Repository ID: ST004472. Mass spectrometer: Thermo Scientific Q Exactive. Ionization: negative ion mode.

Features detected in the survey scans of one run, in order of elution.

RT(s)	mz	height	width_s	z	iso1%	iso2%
148	166.062	1.1e5	5	-	-	-
149	83.025	9.4e5	4	-	-	-
149	149.133	3.0e5	5	-	-	-
149	399.184	1.5e5	5	-	-	-
149	259.156	1.1e5	5	-	-	-
149	285.613	1.1e5	3	-	-	-
149	221.082	6.9e5	5	-	-	-
149	221.154	5.2e5	5	-	-	-
149	190.948	4.7e5	5	-	-	-
149	291.124	4.2e5	5	-	-	-
149	532.302	2.1e5	9	-	-	-
149	224.173	1.5e5	5	-	-	-
149	359.222	1.3e5	6	-	-	-
149	187.134	1.2e5	7	-	-	-
149	188.951	7.1e5	5	-	-	-
149	401.200	5.0e5	7	1	24	-
150	357.101	3.9e5	5	-	-	-
150	334.162	2.8e5	5	2	47	-
150	293.139	2.1e5	8	-	-	-
150	273.091	1.7e5	5	-	-	-
150	209.097	1.1e5	4	-	-	-
150	315.196	6.5e5	5	1	21	-
151	531.299	7.1e5	9	-	-	-
151	314.582	1.7e5	6	-	-	-
151	276.029	1.3e5	5	-	-	-
151	173.118	1.2e5	10	-	-	-
151	327.154	3.9e5	6	2	43	-
151	417.195	2.8e5	6	1	23	43
151	197.154	2.5e5	6	-	-	-
151	134.894	1.9e5	20	-	-	-
151	321.243	1.1e5	9	-	-	-
152	240.106	6.8e5	5	1	14	-
152	319.227	3.4e5	11	1	23	-
152	387.238	2.8e5	6	1	27	-
152	340.161	1.1e5	5	-	-	-
152	181.123	1.0e5	8	-	-	-
152	297.614	4.5e5	6	2	40	-
152	317.212	2.9e5	9	-	-	-
152	363.165	2.3e5	6	2	38	-
152	313.181	2.2e5	5	-	-	-
152	293.212	2.0e5	8	-	-	-
152	329.170	6.4e5	7	2	42	-
153	594.240	5.2e5	6	1	29	9
153	230.122	2.4e5	6	-	-	-
153	329.086	2.0e5	7	-	-	-
154	255.197	2.7e5	6	-	-	-
154	185.154	9.0e5	6	1	12	-
154	263.130	4.5e5	7	2	30	-
154	257.176	1.9e5	6	-	-	-
154	415.321	1.8e5	6	1	29	-
154	188.035	7.2e5	14	1	12	-
154	264.138	2.1e5	6	-	-	-
154	274.099	2.1e5	5	-	-	-
154	152.035	1.2e5	18	-	-	-
155	274.048	4.1e5	5	2	28	-
155	549.103	1.9e5	5	1	30	-
155	508.303	1.4e5	5	-	-	-
155	169.123	2.4e5	9	-	-	-
155	295.228	4.7e5	10	1	21	-
155	461.249	4.9e5	6	2	50	-
155	923.504	1.8e5	6	1	47	-
155	167.107	1.5e5	9	-	-	-
156	142.917	4.5e5	10	-	-	-
156	696.243	1.8e5	5	-	-	-
156	372.160	1.3e5	7	-	-	-
156	350.175	1.1e5	11	-	-	-
156	140.919	4.0e5	10	-	-	-
157	695.239	5.3e5	4	-	-	-
157	216.106	4.1e5	5	-	-	-
157	209.154	3.0e5	6	-	-	-
157	343.650	2.1e5	7	-	-	-
157	222.091	1.7e5	9	-	-	-
157	469.226	1.3e5	7	-	-	-
157	253.144	7.5e5	5	1	16	-
157	347.116	2.5e5	5	-	-	-
157	241.181	2.0e5	6	-	-	-
157	282.096	1.6e5	5	-	-	-
157	417.231	8.3e5	5	1	22	-
157	259.075	2.2e5	4	2	21	-
157	309.243	1.1e5	6	-	-	-
158	250.145	2.0e5	10	-	-	-
158	402.020	1.6e5	8	-	-	-
158	518.288	1.2e5	10	-	-	-
158	530.260	1.2e5	6	-	-	-
158	263.165	1.2e5	10	-	-	-
158	153.092	7.1e5	5	1	11	-
158	531.272	5.8e5	6	1	35	-
158	115.920	4.0e5	25	-	-	-
158	443.247	2.7e5	5	-	-	-
158	387.097	1.8e5	7	-	-	-
158	164.035	2.3e5	7	-	-	-
158	150.009	1.7e5	6	-	-	-
158	351.165	1.3e5	10	-	-	-
158	429.337	1.2e5	4	-	-	-
159	509.288	6.9e5	7	-	-	-
159	225.062	3.7e5	6	-	-	-
159	83.014	3.2e5	7	-	-	-
159	87.045	3.1e5	228	-	-	-
159	260.082	2.2e5	7	-	-	-
159	345.176	2.0e5	5	-	-	-
159	364.172	1.2e5	10	-	-	-
159	167.037	6.5e5	6	-	-	-
159	192.049	6.3e5	4	1	12	-
159	529.256	4.5e5	6	-	-	-
159	127.003	4.0e5	7	-	-	-
159	265.181	3.6e5	6	-	-	-
159	655.551	3.2e5	5	1	50	-
159	349.167	2.2e5	9	-	-	-
159	227.165	2.1e5	6	-	-	-
159	327.174	1.8e5	5	-	-	-
159	365.117	1.8e5	5	-	-	-
159	289.101	1.7e5	5	-	-	-
159	323.143	1.4e5	4	-	-	-
159	389.091	1.2e5	7	-	-	-
159	236.093	1.2e5	4	-	-	-
159	533.289	1.1e5	5	-	-	-
160	283.079	6.0e5	5	1	17	-
160	627.520	3.0e5	6	1	39	-
160	219.175	1.8e5	8	-	-	-
160	88.004	1.3e5	7	-	-	-
160	311.222	3.2e5	10	1	25	-
160	141.092	2.0e5	7	-	-	-
160	335.222	1.7e5	11	-	-	-
160	329.154	9.3e5	5	1	22	-
160	554.315	7.1e5	6	-	-	-
160	163.076	4.4e5	6	-	-	-
160	510.252	3.8e5	5	-	-	-
160	403.191	3.3e5	13	-	-	-
160	494.257	1.4e5	4	-	-	-
160	242.176	1.3e5	6	-	-	-
161	357.149	4.8e5	9	1	31	-
161	341.154	1.2e5	6	-	-	-
161	269.610	4.8e5	5	2	28	-
161	223.076	2.4e5	6	-	-	-
161	130.944	1.9e5	10	-	-	-
161	343.134	1.3e5	7	-	-	-
161	119.050	4.1e5	6	-	-	-
161	389.175	2.6e5	5	-	-	-
161	74.990	1.9e5	6	-	-	-
161	238.095	1.1e5	5	-	-	-
161	86.024	1.0e5	16	-	-	-
162	510.289	4.8e5	7	-	-	-
162	145.087	2.8e5	6	-	-	-
162	253.087	2.2e5	11	-	-	-
162	445.084	1.3e5	8	-	-	-
162	336.159	8.7e5	11	-	-	-
162	200.075	4.7e5	6	-	-	-
162	361.180	3.7e5	5	-	-	-
162	345.185	3.4e5	8	-	-	-
162	221.154	5.2e5	7	1	21	-
162	93.001	1.2e5	5	-	-	-
163	262.620	6.2e5	7	2	34	-
163	178.844	2.9e5	11	-	-	-
163	316.074	2.5e5	5	-	-	-
163	241.039	1.8e5	7	-	-	-
163	149.060	1.6e5	5	-	-	-
163	212.129	1.5e5	6	-	-	-
163	433.066	1.3e5	5	-	-	-
163	514.263	1.1e5	4	-	-	-
163	641.572	1.0e5	3	-	-	-
163	496.273	4.8e5	6	1	28	-
163	433.226	4.5e5	4	-	-	-
163	336.661	4.1e5	9	-	-	-
163	437.240	3.6e5	6	-	-	-
163	511.305	3.6e5	5	-	-	-
163	458.205	3.1e5	4	-	-	-
163	389.077	2.6e5	4	-	-	-
163	345.149	2.2e5	8	-	-	-
163	515.431	2.2e5	4	-	-	-
163	420.249	2.1e5	3	-	-	-
163	299.044	1.9e5	8	-	-	-
163	279.160	1.9e5	5	-	-	-
163	614.544	1.6e5	3	-	-	-
163	387.211	1.6e5	4	-	-	-
163	229.044	1.5e5	5	-	-	-
163	362.184	1.3e5	6	-	-	-
163	167.144	1.3e5	4	-	-	-
163	167.020	1.2e5	3	-	-	-
163	191.107	1.2e5	11	-	-	-
163	498.289	9.3e5	5	1	33	-
163	445.353	5.8e5	5	1	28	-
163	299.026	5.1e5	5	1	21	-
163	237.092	4.8e5	8	-	-	-
163	180.842	3.4e5	11	-	-	-
163	269.118	3.1e5	5	-	-	-
163	337.168	2.9e5	8	-	-	-
163	621.400	1.9e5	4	-	-	-
163	560.398	1.8e5	2	-	-	-
163	102.027	1.5e5	6	-	-	-
163	468.247	1.4e5	6	-	-	-
163	501.416	3.4e5	3	-	-	-
163	167.037	3.1e5	2	-	-	-
163	144.111	2.8e5	4	-	-	-
163	107.050	2.0e5	6	-	-	-
163	542.242	1.9e5	5	-	-	-
163	521.082	1.8e5	6	-	-	-
163	271.931	1.8e5	7	-	-	-
163	277.144	1.4e5	3	-	-	-
163	191.008	1.1e5	2	-	-	-
164	359.165	5.5e5	7	1	24	-
164	418.050	2.8e5	6	-	-	-
164	400.305	1.7e5	4	-	-	-
164	697.285	1.7e5	5	-	-	-
164	462.294	1.7e5	2	-	-	-
164	215.092	1.5e5	5	-	-	-
164	367.212	1.5e5	5	-	-	-
164	453.175	1.4e5	5	-	-	-
164	280.622	1.2e5	4	-	-	-
164	173.118	1.1e5	5	-	-	-
164	417.040	6.3e5	3	-	-	-
164	437.289	5.6e5	5	1	29	-
164	461.118	4.8e5	3	1	17	96
164	467.243	4.4e5	6	-	-	-
164	359.047	3.4e5	4	-	-	-
164	406.210	3.0e5	4	-	-	-
164	243.196	2.6e5	4	-	-	-
164	225.092	2.1e5	3	-	-	-
164	299.080	2.0e5	4	-	-	-
164	431.337	1.3e5	2	-	-	-
164	123.045	1.3e5	4	-	-	-
164	483.273	6.9e5	4	1	36	-
164	405.207	6.8e5	6	-	-	-
164	361.187	6.7e5	4	-	-	-
164	473.383	6.5e5	4	1	25	-
164	454.170	6.3e5	5	-	-	-
164	213.149	5.8e5	5	-	-	-
164	301.166	5.7e5	4	-	-	-
164	397.185	5.5e5	5	-	-	-
164	420.296	4.7e5	5	1	40	-
164	486.227	3.9e5	2	-	-	-
164	479.110	3.1e5	3	-	-	-
164	349.086	3.0e5	4	-	-	-
164	487.400	2.9e5	4	1	44	-
164	243.992	2.5e5	3	-	-	-
164	477.112	2.3e5	2	-	-	-
164	463.306	1.9e5	6	-	-	-
164	137.986	1.7e5	4	-	-	-
164	401.291	1.7e5	8	-	-	-
164	100.737	1.6e5	4	-	-	-
164	214.144	1.5e5	5	-	-	-
165	417.602	7.9e5	6	-	-	-
165	112.971	7.6e5	7	-	-	-
165	456.168	6.8e5	4	1	27	-
165	357.301	6.6e5	5	-	-	-
165	461.290	6.3e5	6	-	-	-
165	179.034	6.1e5	8	-	-	-
165	190.007	4.4e5	6	-	-	-
165	329.096	4.3e5	5	2	41	-
165	333.206	2.4e5	2	-	-	-
165	190.014	2.4e5	6	-	-	-
165	124.991	2.1e5	3	-	-	-
165	459.332	2.0e5	7	-	-	-
165	426.321	2.0e5	2	-	-	-
165	305.119	1.9e5	2	-	-	-
165	309.101	1.7e5	4	-	-	-
165	208.043	1.6e5	4	-	-	-
165	375.201	1.6e5	4	-	-	-
165	594.240	7.2e5	6	-	-	-
165	415.306	7.1e5	6	-	-	-
165	217.017	2.8e5	6	-	-	-
165	79.957	2.4e5	4	-	-	-
165	611.524	2.0e5	2	-	-	-
165	532.367	1.8e5	4	-	-	-
165	127.113	1.6e5	3	-	-	-
165	188.075	2.6e5	4	-	-	-
165	376.251	2.1e5	5	-	-	-
165	237.149	2.0e5	5	-	-	-
165	125.097	1.6e5	8	-	-	-
165	207.012	1.5e5	5	-	-	-
165	259.969	1.5e5	4	-	-	-
165	321.171	1.4e5	6	-	-	-
166	659.546	4.2e5	5	-	-	-
166	199.134	3.2e5	14	-	-	-
166	112.955	3.0e5	6	-	-	-
166	122.975	2.9e5	7	-	-	-
166	396.277	2.1e5	5	-	-	-
166	360.981	1.6e5	4	-	-	-
166	344.157	1.5e5	9	-	-	-
166	373.278	1.4e5	5	-	-	-
166	93.034	8.2e5	2	-	-	-
166	153.981	7.6e5	10	-	-	-
166	314.975	6.6e5	8	-	-	-
166	96.960	6.2e5	6	-	-	-
166	240.064	5.1e5	6	-	-	-
166	250.001	4.2e5	12	-	-	-
166	595.244	3.1e5	3	-	-	-
166	250.019	3.0e5	6	-	-	-
166	258.991	2.4e5	6	-	-	-
166	695.563	2.4e5	3	-	-	-
166	556.331	2.1e5	5	-	-	-
166	410.222	1.8e5	6	-	-	-
166	509.121	1.7e5	4	-	-	-
166	164.035	1.6e5	1	-	-	-
166	283.111	1.5e5	6	-	-	-
166	264.636	8.8e5	5	2	34	-
166	417.588	8.4e5	7	-	-	-
166	392.265	6.6e5	6	-	-	-
166	246.007	4.4e5	8	-	-	-
166	373.258	3.9e5	6	-	-	-
166	135.012	2.4e5	6	-	-	-
166	412.343	2.3e5	3	-	-	-
166	379.015	2.1e5	10	-	-	-
166	652.294	1.9e5	3	-	-	-
166	424.189	1.7e5	3	-	-	-
166	327.959	1.7e5	2	-	-	-
166	416.310	1.5e5	5	-	-	-
166	515.304	1.4e5	6	-	-	-
167	376.280	8.5e5	7	-	-	-
167	372.274	5.7e5	5	-	-	-
167	297.614	4.7e5	4	2	53	-
167	667.531	4.1e5	4	1	50	-
167	203.002	4.0e5	7	-	-	-
167	613.540	3.6e5	9	-	-	-
167	79.957	2.7e5	3	-	-	-
167	297.153	2.1e5	3	-	-	-
167	181.017	1.5e5	5	-	-	-
167	223.134	8.4e5	8	-	-	-
167	246.991	8.2e5	8	-	-	-
167	172.991	6.6e5	9	-	-	-
167	390.547	6.1e5	7	-	-	-
167	429.195	3.5e5	4	-	-	-
167	209.085	3.5e5	9	-	-	-
167	687.578	3.2e5	4	-	-	-
167	233.012	2.4e5	4	-	-	-
167	230.012	2.3e5	5	-	-	-
167	111.979	1.9e5	5	-	-	-
167	136.991	1.4e5	8	-	-	-
167	137.024	6.9e5	6	-	-	-
167	249.026	5.5e5	8	-	-	-
167	357.206	4.5e5	4	-	-	-
167	530.278	3.0e5	3	-	-	-
167	423.686	1.8e5	5	-	-	-
167	265.148	1.7e5	2	-	-	-
167	299.120	1.5e5	3	-	-	-
167	120.016	1.4e5	3	-	-	-
167	390.541	8.5e5	8	1	16	-
167	390.040	5.2e5	6	-	-	-
168	255.103	4.3e5	8	-	-	-
168	298.046	3.9e5	7	-	-	-
168	255.364	3.8e5	8	-	-	-
168	315.254	3.5e5	7	-	-	-
168	451.205	3.5e5	4	-	-	-
168	453.203	3.4e5	4	-	-	-
168	116.928	2.7e5	6	-	-	-
168	169.087	1.8e5	2	-	-	-
168	377.282	1.7e5	2	-	-	-
168	198.113	1.6e5	8	-	-	-
168	140.986	1.6e5	5	-	-	-
168	156.963	1.3e5	8	-	-	-
168	179.038	8.0e5	52	-	-	-
168	265.074	6.0e5	32	-	-	-
168	585.509	4.9e5	8	1	49	-
168	267.090	4.5e5	25	-	-	-
168	376.270	4.1e5	7	-	-	-
168	503.207	3.4e5	6	-	-	-
168	371.281	3.4e5	5	-	-	-
168	135.971	3.4e5	31	-	-	-
168	315.057	3.2e5	6	-	-	-
168	547.294	3.0e5	6	-	-	-
168	459.368	2.8e5	4	-	-	-
168	215.015	2.3e5	18	-	-	-
168	82.930	2.1e5	8	-	-	-
168	110.958	2.1e5	4	-	-	-
168	250.993	2.0e5	1	-	-	-
168	112.980	1.6e5	2	-	-	-
168	108.021	1.5e5	2	-	-	-
168	229.181	1.5e5	2	-	-	-
168	97.450	1.5e5	4	-	-	-
168	230.996	1.4e5	11	-	-	-
168	451.305	6.0e5	6	1	35	-
168	297.243	4.9e5	6	-	-	-
168	493.122	4.5e5	4	-	-	-
168	483.168	2.3e5	7	-	-	-
168	609.509	2.3e5	6	-	-	-
168	162.903	2.0e5	9	-	-	-
168	86.024	1.4e5	4	-	-	-
168	633.509	1.3e5	2	-	-	-
169	299.043	3.3e5	5	-	-	-
169	451.169	1.9e5	3	-	-	-
169	450.177	1.9e5	4	-	-	-
169	285.207	1.7e5	6	-	-	-
169	131.071	1.4e5	12	-	-	-
169	197.118	1.4e5	10	-	-	-
169	375.042	2.5e5	8	-	-	-
169	448.065	1.9e5	5	-	-	-
169	771.504	1.5e5	3	-	-	-
169	300.026	1.5e5	3	-	-	-
169	249.149	1.4e5	10	-	-	-
169	463.116	1.4e5	3	-	-	-
169	167.107	1.3e5	2	-	-	-
169	495.119	4.4e5	4	1	32	-
169	195.139	2.8e5	9	-	-	-
169	519.202	2.3e5	6	-	-	-
169	359.207	1.6e5	6	-	-	-
169	166.050	1.4e5	5	-	-	-
169	349.166	1.3e5	3	-	-	-
169	262.002	1.3e5	6	-	-	-
169	282.153	1.1e5	11	-	-	-
170	279.123	9.0e5	5	1	21	-
170	363.264	3.5e5	5	-	-	-
